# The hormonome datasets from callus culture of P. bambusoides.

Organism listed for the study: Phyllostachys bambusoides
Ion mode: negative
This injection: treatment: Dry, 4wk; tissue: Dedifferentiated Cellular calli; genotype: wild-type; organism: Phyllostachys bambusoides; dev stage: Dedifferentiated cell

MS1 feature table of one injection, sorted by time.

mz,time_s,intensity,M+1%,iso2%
330.984,1029,1.6e3,-,-
333.208,1030,2.8e3,-,-
330.984,1032,1.6e3,-,-
331.105,1033,4.7e3,-,-
331.119,1034,3.3e4,-,-
333.147,1034,3.7e3,-,-
333.111,1034,1.9e3,-,-
331.249,1035,1.7e4,-,-
331.167,1037,2.2e3,-,-
333.136,1038,1.1e4,-,-
333.229,1042,4.3e3,-,-
331.132,1042,1.7e3,-,-
333.111,1044,2.2e3,-,-
331.156,1044,9.3e3,-,-
333.031,1047,6.9e3,-,-
331.240,1049,3.5e6,-,-
333.245,1050,2.7e4,-,-
333.192,1052,1.4e5,-,-
331.000,1054,1.3e4,-,-
331.193,1056,6.2e3,-,-
333.156,1056,6.6e3,-,-
333.120,1056,3.3e3,-,-
333.099,1057,2.1e3,-,-
333.111,1058,1.7e3,-,-
331.167,1058,3.7e3,-,-
333.050,1059,1.6e3,-,-
331.104,1059,6.1e3,-,-
331.224,1059,9.2e3,-,-
331.219,1060,1.2e4,-,-
333.208,1061,1.6e3,-,-
331.167,1064,4.0e3,-,-
331.132,1064,2.3e3,-,-
333.229,1066,2.3e3,-,-
333.099,1066,1.5e3,-,-
333.208,1067,2.1e3,-,-
333.031,1070,2.0e3,-,-
333.182,1071,2.3e3,-,-
331.177,1073,7.8e4,-,-
333.050,1074,1.5e3,-,-
331.070,1078,2.2e3,-,-
333.168,1079,2.0e6,-,-
331.193,1082,2.2e3,-,-
333.207,1082,2.6e3,-,-
333.284,1083,3.3e3,-,-
331.156,1083,1.5e4,-,-
331.121,1083,4.5e3,-,-
331.121,1085,3.3e3,-,-
331.140,1086,1.3e4,-,-
330.984,1086,2.1e3,-,-
331.123,1088,3.6e3,-,-
333.120,1089,3.6e3,-,-
333.229,1089,1.9e3,-,-
331.250,1091,4.8e4,-,-
333.050,1093,1.7e3,-,-
331.167,1093,2.6e3,-,-
333.192,1095,2.2e4,-,-
331.120,1096,5.3e3,-,-
333.075,1096,3.2e3,-,-
331.123,1097,2.4e3,-,-
333.208,1101,1.9e3,-,-
333.050,1101,1.2e3,-,-
331.203,1102,4.1e3,-,-
330.984,1103,1.6e3,-,-
333.229,1103,5.1e3,-,-
331.192,1104,1.7e3,-,-
331.167,1107,2.4e3,-,-
322.070,1111,2.0e3,-,-
328.248,1115,1.4e3,-,-
328.177,1119,6.3e3,-,-
328.202,1124,3.0e3,-,-
328.222,1130,6.7e5,-,-
328.197,1133,1.6e3,-,-
328.249,1135,2.6e3,-,-
322.203,1140,9.9e3,-,-
328.158,1144,1.6e3,-,-
328.149,1144,3.4e3,-,-
322.130,1146,1.3e4,-,-
322.094,1150,2.5e3,-,-
322.151,1153,1.6e3,-,-
328.202,1155,2.4e3,-,-
322.175,1157,1.0e4,-,-
328.139,1158,6.3e3,-,-
328.177,1163,3.5e3,-,-
328.149,1163,1.6e3,-,-
322.130,1167,2.7e4,-,-
322.107,1168,2.4e3,-,-
322.166,1170,1.3e4,-,-
322.116,1172,1.5e3,-,-
328.223,1172,4.8e6,-,-
322.203,1175,2.3e4,-,-
328.140,1177,4.7e3,-,-
322.115,1179,1.4e3,-,-
328.168,1181,2.9e3,-,-
328.177,1185,2.8e3,-,-
328.249,1188,3.4e3,-,-
322.130,1192,4.1e3,-,-
328.249,1193,1.5e3,-,-
322.212,1197,4.1e3,-,-
328.149,1200,3.7e3,-,-
322.136,1202,2.4e4,-,-
328.177,1211,1.9e3,-,-
322.187,1211,1.7e3,-,-
322.212,1213,1.6e3,-,-
322.115,1215,1.2e3,-,-
328.149,1217,1.8e3,-,-
322.094,1224,1.6e3,-,-
322.130,1225,2.0e3,-,-
322.115,1227,1.3e3,-,-
